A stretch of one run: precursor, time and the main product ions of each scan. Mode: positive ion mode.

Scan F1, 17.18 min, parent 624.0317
| m/e | rel. int. |
| :-: | :-: |
| 622.0281 | 100 |
| 540.0052 | 20 |
| 477.9888 | 7 |
| 558.0164 | 6 |
| 415.9695 | 5 |
| 455.9893 | 5 |
| 393.9726 | 4 |

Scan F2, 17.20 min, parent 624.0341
| m/e | rel. int. |
| :-: | :-: |
| 622.0287 | 100 |
| 540.0058 | 19 |
| 477.9875 | 8 |
| 558.0161 | 8 |
| 393.9701 | 5 |
| 455.9876 | 5 |
| 624.0301 | 4 |
| 475.9926 | 4 |

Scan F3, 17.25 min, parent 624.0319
| m/e | rel. int. |
| :-: | :-: |
| 622.0294 | 100 |
| 540.0060 | 19 |
| 477.9890 | 8 |
| 558.0169 | 6 |
| 475.9932 | 5 |
| 624.0309 | 4 |

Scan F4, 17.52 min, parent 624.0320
| m/e | rel. int. |
| :-: | :-: |
| 622.0298 | 100 |
| 540.0080 | 15 |
| 477.9882 | 7 |
| 558.0170 | 6 |
| 475.9953 | 5 |
| 455.9883 | 4 |
| 393.9725 | 4 |

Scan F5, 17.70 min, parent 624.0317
| m/e | rel. int. |
| :-: | :-: |
| 622.0283 | 100 |
| 540.0060 | 19 |
| 455.9876 | 7 |
| 477.9899 | 6 |
| 558.0133 | 6 |
| 624.0343 | 6 |
| 393.9709 | 5 |
| 475.9942 | 4 |
| 415.9726 | 4 |
| 541.0048 | 4 |

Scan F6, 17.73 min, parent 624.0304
| m/e | rel. int. |
| :-: | :-: |
| 622.0295 | 100 |
| 540.0046 | 15 |
| 477.9875 | 8 |
| 558.0144 | 7 |
| 475.9925 | 4 |

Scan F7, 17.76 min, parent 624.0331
| m/e | rel. int. |
| :-: | :-: |
| 622.0291 | 100 |
| 540.0049 | 18 |
| 477.9886 | 7 |
| 558.0144 | 6 |
| 475.9915 | 6 |
| 455.9878 | 5 |
| 393.9711 | 4 |

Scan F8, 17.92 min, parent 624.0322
| m/e | rel. int. |
| :-: | :-: |
| 622.0300 | 100 |
| 540.0054 | 19 |
| 477.9888 | 9 |
| 558.0167 | 6 |
| 455.9868 | 5 |
| 393.9704 | 4 |
| 475.9919 | 4 |

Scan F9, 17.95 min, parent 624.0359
| m/e | rel. int. |
| :-: | :-: |
| 622.0283 | 100 |
| 540.0068 | 14 |
| 393.9709 | 6 |
| 477.9858 | 6 |
| 558.0174 | 5 |
| 475.9917 | 4 |
| 624.0339 | 4 |
| 455.9893 | 4 |

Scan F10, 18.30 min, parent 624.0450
| m/e | rel. int. |
| :-: | :-: |
| 622.0350 | 100 |
| 540.0102 | 13 |
| 477.9927 | 9 |
| 393.9735 | 7 |
| 558.0205 | 6 |
| 624.0419 | 4 |

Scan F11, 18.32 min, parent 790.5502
| m/e | rel. int. |
| :-: | :-: |
| 605.5434 | 100 |
| 606.5444 | 42 |
| 265.2515 | 15 |
| 184.0715 | 14 |
| 341.3003 | 9 |
| 352.2807 | 9 |
| 607.5444 | 8 |
| 109.0984 | 6 |
| 107.0876 | 6 |
| 267.2639 | 5 |
| 95.0851 | 5 |
| 155.0068 | 5 |

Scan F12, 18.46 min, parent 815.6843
| m/e | rel. int. |
| :-: | :-: |
| 184.0702 | 100 |
| 633.5635 | 24 |
| 631.5491 | 11 |
| 185.0728 | 8 |
| 630.5298 | 8 |
| 634.5624 | 7 |
| 124.9959 | 7 |
| 629.5267 | 6 |
| 207.9937 | 5 |
| 352.2737 | 5 |
| 632.5560 | 4 |

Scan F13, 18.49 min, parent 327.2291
| m/e | rel. int. |
| :-: | :-: |
| 327.2284 | 100 |
| 228.8880 | 18 |
| 217.8877 | 15 |
| 243.8878 | 13 |
| 194.8733 | 12 |
| 325.2110 | 12 |
| 263.8845 | 11 |
| 162.1385 | 11 |
| 286.1841 | 11 |
| 289.1036 | 11 |
| 131.1018 | 10 |
| 99.0522 | 10 |
| 257.1918 | 10 |
| 92.0583 | 10 |
| 115.9642 | 10 |
| 141.0711 | 10 |
| 199.1111 | 10 |
| 244.8816 | 10 |

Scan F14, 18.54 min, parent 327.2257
| m/e | rel. int. |
| :-: | :-: |
| 327.2273 | 100 |
| 325.2213 | 13 |
| 215.8864 | 11 |
| 282.2718 | 9 |
| 123.0245 | 8 |
| 161.0282 | 8 |
| 136.1049 | 8 |
| 210.8969 | 7 |
| 151.1505 | 7 |
| 158.9790 | 7 |
| 173.1356 | 7 |
| 203.1098 | 7 |
| 214.8731 | 7 |
| 231.8599 | 7 |
| 100.0750 | 6 |
| 201.0978 | 6 |
| 151.0723 | 6 |
| 173.0049 | 6 |

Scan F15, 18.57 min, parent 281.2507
| m/e | rel. int. |
| :-: | :-: |
| 149.0254 | 100 |
| 121.0297 | 15 |
| 150.0284 | 14 |
| 107.0885 | 8 |
| 121.1027 | 8 |
| 231.9128 | 7 |
| 135.1227 | 6 |
| 122.0368 | 6 |
| 97.0694 | 5 |
| 203.0400 | 4 |
| 167.1472 | 4 |

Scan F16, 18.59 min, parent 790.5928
| m/e | rel. int. |
| :-: | :-: |
| 605.5748 | 100 |
| 606.5784 | 42 |
| 607.5842 | 11 |
| 265.2643 | 11 |
| 184.0805 | 9 |
| 341.3170 | 8 |
| 339.3058 | 8 |
| 603.5615 | 7 |
| 352.2995 | 7 |
| 354.3150 | 6 |
| 421.2850 | 5 |

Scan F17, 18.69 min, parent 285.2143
| m/e | rel. int. |
| :-: | :-: |
| 285.2137 | 100 |
| 283.1966 | 15 |
| 201.1215 | 14 |
| 187.1007 | 14 |
| 121.0971 | 13 |
| 145.0988 | 13 |
| 147.1104 | 12 |
| 227.1703 | 10 |
| 161.0919 | 10 |
| 135.0806 | 9 |
| 188.1523 | 9 |
| 159.1134 | 9 |
| 215.8824 | 8 |
| 163.1119 | 8 |
| 131.0850 | 8 |
| 149.1298 | 8 |
| 95.0838 | 8 |
| 160.1205 | 8 |

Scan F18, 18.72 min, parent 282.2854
| m/e | rel. int. |
| :-: | :-: |
| 107.0908 | 100 |
| 247.2535 | 86 |
| 213.1328 | 83 |
| 145.1031 | 73 |
| 171.0861 | 70 |
| 150.0308 | 70 |
| 177.1314 | 69 |
| 185.1314 | 69 |
| 192.8708 | 69 |
| 243.1850 | 68 |
| 147.1233 | 65 |
| 173.1378 | 64 |
| 149.0236 | 62 |
| 175.1158 | 61 |
| 185.1095 | 61 |
| 220.8789 | 60 |
| 201.1308 | 58 |
| 121.1019 | 57 |

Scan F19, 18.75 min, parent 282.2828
| m/e | rel. int. |
| :-: | :-: |
| 131.0851 | 100 |
| 121.1068 | 60 |
| 215.1447 | 58 |
| 135.1173 | 57 |
| 163.1194 | 55 |
| 159.1140 | 53 |
| 191.1386 | 52 |
| 147.1165 | 48 |
| 163.1494 | 46 |
| 149.0273 | 44 |
| 109.1051 | 42 |
| 243.2182 | 41 |
| 247.2430 | 41 |
| 93.0750 | 38 |
| 185.0996 | 35 |
| 168.0942 | 34 |
| 157.0968 | 34 |
| 149.1375 | 32 |

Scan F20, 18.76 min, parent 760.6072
| m/e | rel. int. |
| :-: | :-: |
| 184.0754 | 100 |
| 339.2933 | 28 |
| 577.5265 | 17 |
| 340.2921 | 11 |
| 619.6037 | 9 |
| 185.0768 | 8 |
| 578.5357 | 8 |
| 579.5578 | 6 |
| 135.1200 | 6 |
| 385.2737 | 6 |
| 186.0796 | 6 |
| 337.2774 | 6 |
| 123.1181 | 6 |
| 367.3276 | 6 |
| 420.3325 | 5 |
| 324.2618 | 5 |
| 580.5417 | 5 |
| 97.9389 | 4 |

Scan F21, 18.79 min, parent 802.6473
| m/e | rel. int. |
| :-: | :-: |
| 184.0749 | 100 |
| 661.6211 | 74 |
| 605.5633 | 43 |
| 662.6299 | 35 |
| 659.6154 | 29 |
| 308.2996 | 25 |
| 185.0773 | 18 |
| 660.6078 | 15 |
| 620.5713 | 12 |
| 95.0843 | 11 |
| 606.5553 | 11 |
| 135.1217 | 9 |
| 619.5757 | 9 |
| 265.2540 | 9 |
| 339.2930 | 9 |
| 166.0752 | 8 |
| 123.1200 | 7 |
| 247.2492 | 7 |

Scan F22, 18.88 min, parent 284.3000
| m/e | rel. int. |
| :-: | :-: |
| 284.2995 | 100 |
| 145.0996 | 40 |
| 135.0811 | 33 |
| 135.1180 | 29 |
| 177.1293 | 27 |
| 259.2156 | 27 |
| 157.1036 | 27 |
| 133.1012 | 26 |
| 171.1225 | 24 |
| 159.1167 | 23 |
| 169.1037 | 23 |
| 143.0865 | 22 |
| 134.0952 | 21 |
| 269.2324 | 21 |
| 173.1334 | 19 |
| 116.9704 | 18 |
| 119.0893 | 18 |
| 156.0948 | 18 |

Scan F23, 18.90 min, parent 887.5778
| m/e | rel. int. |
| :-: | :-: |
| 627.5474 | 100 |
| 283.0234 | 88 |
| 341.3081 | 56 |
| 628.5479 | 38 |
| 629.5533 | 34 |
| 342.3134 | 33 |
| 630.5701 | 29 |
| 269.2201 | 22 |
| 184.0766 | 19 |
| 95.0842 | 16 |
| 284.0287 | 15 |
| 605.5541 | 15 |
| 163.1519 | 14 |
| 361.2931 | 13 |
| 267.2770 | 13 |
| 109.1027 | 13 |
| 203.1821 | 13 |
| 339.2867 | 12 |

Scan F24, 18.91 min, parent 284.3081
| m/e | rel. int. |
| :-: | :-: |
| 284.3080 | 100 |
| 269.2385 | 58 |
| 135.0907 | 54 |
| 185.1432 | 50 |
| 123.1230 | 41 |
| 187.1544 | 36 |
| 121.1050 | 35 |
| 137.1004 | 35 |
| 157.1102 | 35 |
| 95.0915 | 33 |
| 155.0856 | 32 |
| 161.1382 | 31 |
| 109.1055 | 29 |
| 173.1413 | 29 |
| 205.1722 | 28 |
| 171.1262 | 27 |
| 211.1490 | 26 |
| 175.1126 | 26 |

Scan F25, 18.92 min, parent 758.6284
| m/e | rel. int. |
| :-: | :-: |
| 184.0833 | 100 |
| 339.3076 | 22 |
| 185.0842 | 14 |
| 367.3383 | 8 |
| 619.6549 | 7 |
| 337.2840 | 7 |
| 314.2972 | 6 |
| 577.5496 | 5 |
| 755.4996 | 5 |
| 368.3468 | 5 |
| 341.3186 | 5 |
| 121.1111 | 5 |
| 265.2622 | 5 |
| 155.0207 | 4 |
| 420.3428 | 4 |
| 125.0033 | 4 |
| 255.2289 | 4 |
| 307.3315 | 4 |

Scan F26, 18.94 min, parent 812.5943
| m/e | rel. int. |
| :-: | :-: |
| 184.0847 | 100 |
| 208.0116 | 26 |
| 629.5870 | 12 |
| 627.5782 | 8 |
| 341.3268 | 7 |
| 185.0901 | 7 |
| 628.5728 | 6 |
| 812.5943 | 6 |
| 673.6606 | 5 |
| 606.5978 | 5 |
| 337.2936 | 4 |
| 633.6386 | 4 |
| 605.5893 | 4 |
| 631.6116 | 4 |

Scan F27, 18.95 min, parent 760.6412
| m/e | rel. int. |
| :-: | :-: |
| 184.0859 | 100 |
| 339.3128 | 24 |
| 577.5577 | 19 |
| 185.0859 | 11 |
| 340.3161 | 10 |
| 341.3287 | 10 |
| 760.6353 | 10 |
| 579.5612 | 6 |
| 367.3390 | 6 |
| 186.0874 | 6 |
| 239.2554 | 6 |
| 578.5678 | 6 |
| 420.3522 | 5 |
| 136.1263 | 5 |
| 265.2729 | 5 |
| 339.1913 | 5 |
| 317.3229 | 4 |
| 603.5756 | 4 |

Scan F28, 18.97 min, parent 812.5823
| m/e | rel. int. |
| :-: | :-: |
| 184.0829 | 100 |
| 208.0093 | 39 |
| 631.5974 | 13 |
| 627.5688 | 12 |
| 629.5875 | 11 |
| 628.5776 | 6 |
| 630.5872 | 6 |
| 341.3248 | 5 |
| 337.2918 | 5 |
| 673.6489 | 4 |

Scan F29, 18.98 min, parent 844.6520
| m/e | rel. int. |
| :-: | :-: |
| 184.0830 | 100 |
| 659.6299 | 60 |
| 661.6459 | 47 |
| 660.6361 | 38 |
| 662.6486 | 20 |
| 185.0862 | 18 |
| 95.0899 | 15 |
| 656.6031 | 14 |
| 663.6605 | 14 |
| 352.3043 | 13 |
| 208.0109 | 12 |
| 341.3177 | 12 |
| 658.6360 | 11 |
| 475.3461 | 10 |
| 339.3092 | 9 |
| 137.1355 | 9 |
| 155.1820 | 9 |
| 657.6019 | 9 |

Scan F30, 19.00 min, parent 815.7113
| m/e | rel. int. |
| :-: | :-: |
| 184.0756 | 100 |
| 208.0003 | 11 |
| 633.5891 | 11 |
| 631.5745 | 10 |
| 629.5628 | 8 |
| 632.5810 | 6 |
| 341.3072 | 6 |
| 185.0771 | 6 |
| 627.5366 | 6 |

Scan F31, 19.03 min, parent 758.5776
| m/e | rel. int. |
| :-: | :-: |
| 184.0723 | 100 |
| 339.2872 | 22 |
| 185.0743 | 12 |
| 340.2905 | 7 |
| 758.5691 | 6 |
| 367.3198 | 5 |
| 341.3008 | 4 |
| 351.2393 | 4 |
| 392.3051 | 4 |

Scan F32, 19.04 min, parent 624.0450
| m/e | rel. int. |
| :-: | :-: |
| 622.0388 | 100 |
| 540.0121 | 13 |
| 477.9963 | 7 |
| 558.0225 | 5 |
| 455.9930 | 4 |

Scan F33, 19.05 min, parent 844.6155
| m/e | rel. int. |
| :-: | :-: |
| 184.0765 | 100 |
| 661.6251 | 43 |
| 659.6041 | 31 |
| 660.6030 | 30 |
| 657.6042 | 18 |
| 662.6190 | 12 |
| 207.9995 | 11 |
| 352.2887 | 10 |
| 397.3773 | 8 |
| 395.3586 | 8 |
| 265.2504 | 7 |
| 658.6001 | 7 |
| 339.2957 | 6 |
| 656.5841 | 6 |
| 659.7449 | 6 |
| 95.0907 | 6 |
| 353.2952 | 5 |
| 398.3666 | 5 |

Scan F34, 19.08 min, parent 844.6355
| m/e | rel. int. |
| :-: | :-: |
| 184.0811 | 100 |
| 659.6238 | 57 |
| 661.6401 | 44 |
| 660.6290 | 41 |
| 658.6093 | 23 |
| 657.6146 | 21 |
| 662.6396 | 15 |
| 321.3276 | 14 |
| 185.0852 | 13 |
| 656.6016 | 13 |
| 265.2614 | 12 |
| 339.3000 | 10 |
| 203.1959 | 10 |
| 148.1279 | 9 |
| 121.1043 | 8 |
| 395.3655 | 8 |
| 120.9731 | 7 |
| 111.1233 | 7 |

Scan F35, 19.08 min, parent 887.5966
| m/e | rel. int. |
| :-: | :-: |
| 627.5619 | 100 |
| 283.0305 | 83 |
| 628.5631 | 45 |
| 629.5635 | 36 |
| 341.3172 | 31 |
| 605.5674 | 22 |
| 184.0782 | 20 |
| 887.5900 | 19 |
| 885.6093 | 19 |
| 171.1259 | 18 |
| 185.1385 | 16 |
| 269.2362 | 15 |
| 133.1040 | 13 |
| 630.5748 | 13 |
| 265.0181 | 13 |
| 91.0616 | 12 |
| 342.3229 | 11 |
| 205.1671 | 11 |

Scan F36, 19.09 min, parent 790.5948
| m/e | rel. int. |
| :-: | :-: |
| 605.5757 | 100 |
| 606.5792 | 46 |
| 607.5875 | 14 |
| 184.0809 | 12 |
| 352.2985 | 11 |
| 265.2641 | 11 |
| 603.5580 | 10 |
| 341.3210 | 7 |
| 339.3042 | 6 |
| 135.1220 | 6 |
| 109.1059 | 6 |
| 604.5568 | 5 |
| 95.0906 | 5 |
| 267.2809 | 5 |
| 121.1068 | 5 |
| 354.3137 | 4 |
| 123.1238 | 4 |

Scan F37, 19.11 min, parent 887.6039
| m/e | rel. int. |
| :-: | :-: |
| 283.0317 | 100 |
| 627.5618 | 79 |
| 341.3196 | 49 |
| 628.5650 | 35 |
| 605.5726 | 27 |
| 629.5749 | 25 |
| 184.0825 | 20 |
| 342.3242 | 19 |
| 606.5722 | 15 |
| 109.1070 | 13 |
| 269.2403 | 13 |
| 625.5437 | 12 |
| 885.5760 | 12 |
| 630.6301 | 12 |
| 604.5692 | 11 |
| 606.5912 | 11 |
| 630.5787 | 11 |
| 270.2355 | 11 |

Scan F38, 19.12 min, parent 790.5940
| m/e | rel. int. |
| :-: | :-: |
| 605.5768 | 100 |
| 606.5787 | 43 |
| 184.0815 | 15 |
| 607.5834 | 12 |
| 265.2643 | 10 |
| 339.3045 | 10 |
| 603.5603 | 8 |
| 341.3188 | 8 |
| 267.2800 | 7 |
| 352.2990 | 7 |
| 109.1054 | 6 |
| 604.5600 | 5 |
| 95.0885 | 5 |
| 123.1217 | 5 |
| 121.1074 | 4 |

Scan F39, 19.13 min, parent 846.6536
| m/e | rel. int. |
| :-: | :-: |
| 184.0818 | 100 |
| 661.6413 | 92 |
| 659.6301 | 69 |
| 660.6293 | 58 |
| 662.6337 | 45 |
| 352.2995 | 19 |
| 95.0929 | 16 |
| 395.3671 | 15 |
| 109.1047 | 12 |
| 703.6724 | 12 |
| 398.3836 | 11 |
| 397.3798 | 11 |
| 154.1842 | 10 |
| 124.9989 | 10 |
| 843.7637 | 10 |
| 658.6046 | 9 |
| 157.1180 | 8 |
| 580.4249 | 8 |

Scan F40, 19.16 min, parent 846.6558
| m/e | rel. int. |
| :-: | :-: |
| 184.0819 | 100 |
| 661.6436 | 83 |
| 659.6257 | 53 |
| 660.6294 | 40 |
| 662.6478 | 29 |
| 339.3024 | 16 |
| 657.6136 | 14 |
| 265.2667 | 13 |
| 663.6490 | 11 |
| 97.1062 | 11 |
| 352.3048 | 11 |
| 185.0850 | 10 |
| 133.1096 | 9 |
| 397.3785 | 8 |
| 100.9475 | 8 |
| 408.3691 | 8 |
| 323.3293 | 7 |
| 247.2555 | 7 |

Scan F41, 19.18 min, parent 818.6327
| m/e | rel. int. |
| :-: | :-: |
| 184.0835 | 100 |
| 633.6122 | 30 |
| 634.6146 | 16 |
| 631.6014 | 13 |
| 632.6047 | 8 |
| 185.0863 | 6 |
| 339.3153 | 6 |
| 630.5796 | 4 |
| 265.2654 | 4 |
| 369.3557 | 4 |

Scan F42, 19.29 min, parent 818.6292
| m/e | rel. int. |
| :-: | :-: |
| 184.0819 | 100 |
| 633.6122 | 43 |
| 634.6144 | 26 |
| 631.6006 | 16 |
| 635.6176 | 9 |
| 185.0840 | 7 |
| 630.5837 | 7 |
| 632.5979 | 6 |
| 339.3060 | 6 |
| 352.2960 | 6 |
| 155.0162 | 6 |
| 121.1096 | 5 |
| 125.0079 | 5 |
| 369.3523 | 5 |
| 247.2527 | 5 |
| 109.1090 | 5 |

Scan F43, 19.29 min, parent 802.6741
| m/e | rel. int. |
| :-: | :-: |
| 184.0813 | 100 |
| 661.6462 | 74 |
| 662.6499 | 70 |
| 204.0933 | 28 |
| 619.5842 | 26 |
| 605.5880 | 25 |
| 659.6320 | 22 |
| 339.3185 | 20 |
| 121.1090 | 16 |
| 264.2827 | 16 |
| 137.1433 | 15 |
| 383.0454 | 15 |
| 663.6631 | 14 |
| 354.8183 | 12 |
| 663.3135 | 12 |
| 603.5601 | 12 |
| 606.5736 | 11 |
| 206.9924 | 11 |

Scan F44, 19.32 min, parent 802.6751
| m/e | rel. int. |
| :-: | :-: |
| 661.6456 | 100 |
| 184.0822 | 91 |
| 662.6411 | 30 |
| 605.5842 | 24 |
| 619.5942 | 22 |
| 274.0941 | 18 |
| 308.3090 | 18 |
| 660.6216 | 18 |
| 123.1240 | 17 |
| 341.3337 | 17 |
| 663.6446 | 15 |
| 265.2695 | 15 |
| 264.2772 | 15 |
| 323.3514 | 13 |
| 659.6277 | 13 |
| 602.9490 | 13 |
| 606.5789 | 12 |
| 531.1768 | 11 |

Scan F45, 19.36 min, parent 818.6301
| m/e | rel. int. |
| :-: | :-: |
| 184.0833 | 100 |
| 633.6130 | 42 |
| 634.6183 | 26 |
| 631.5952 | 12 |
| 632.6022 | 9 |
| 352.3045 | 8 |
| 185.0853 | 8 |
| 630.5789 | 7 |
| 111.1201 | 6 |
| 635.6187 | 6 |
| 339.3058 | 6 |
| 369.3616 | 6 |
| 606.5656 | 5 |
| 151.1627 | 5 |
| 265.2664 | 5 |
| 123.1247 | 4 |
| 633.7635 | 4 |
| 121.1102 | 4 |

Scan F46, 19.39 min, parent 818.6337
| m/e | rel. int. |
| :-: | :-: |
| 184.0832 | 100 |
| 633.6166 | 44 |
| 634.6188 | 19 |
| 631.6033 | 18 |
| 185.0865 | 15 |
| 352.3020 | 9 |
| 123.1207 | 8 |
| 109.1045 | 8 |
| 674.6414 | 6 |
| 632.5998 | 5 |
| 816.7800 | 5 |
| 95.0898 | 5 |
| 339.3106 | 5 |
| 125.0064 | 5 |
| 265.2650 | 5 |
| 124.1236 | 5 |
| 135.1305 | 5 |
| 635.6251 | 4 |

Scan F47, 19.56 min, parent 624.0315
| m/e | rel. int. |
| :-: | :-: |
| 622.0275 | 100 |
| 540.0049 | 17 |
| 477.9865 | 6 |
| 558.0121 | 5 |
| 475.9922 | 5 |
| 541.0098 | 4 |
| 393.9718 | 4 |

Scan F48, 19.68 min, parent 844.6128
| m/e | rel. int. |
| :-: | :-: |
| 184.0734 | 100 |
| 661.6176 | 74 |
| 659.5950 | 47 |
| 660.6031 | 39 |
| 656.5687 | 18 |
| 662.6117 | 18 |
| 352.2775 | 17 |
| 265.2525 | 14 |
| 657.5950 | 14 |
| 339.2818 | 14 |
| 144.0663 | 13 |
| 342.1257 | 13 |
| 209.0490 | 12 |
| 371.1902 | 11 |
| 539.4006 | 11 |
| 341.3005 | 11 |
| 97.1033 | 11 |
| 125.1376 | 11 |

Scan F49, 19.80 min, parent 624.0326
| m/e | rel. int. |
| :-: | :-: |
| 622.0286 | 100 |
| 540.0051 | 16 |
| 477.9909 | 9 |
| 558.0175 | 7 |
| 475.9938 | 5 |
| 455.9889 | 4 |
| 415.9720 | 4 |

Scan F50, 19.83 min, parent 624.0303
| m/e | rel. int. |
| :-: | :-: |
| 622.0302 | 100 |
| 540.0068 | 21 |
| 558.0183 | 7 |
| 477.9879 | 7 |
| 475.9922 | 5 |
| 415.9690 | 5 |

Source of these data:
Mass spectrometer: maXis
Study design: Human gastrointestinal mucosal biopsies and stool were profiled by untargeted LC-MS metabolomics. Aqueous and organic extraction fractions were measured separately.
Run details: method: aqueous extract, maXis; run type: blank
Dataset: Human dataset
Keywords: Human, Gastrointestinal tract
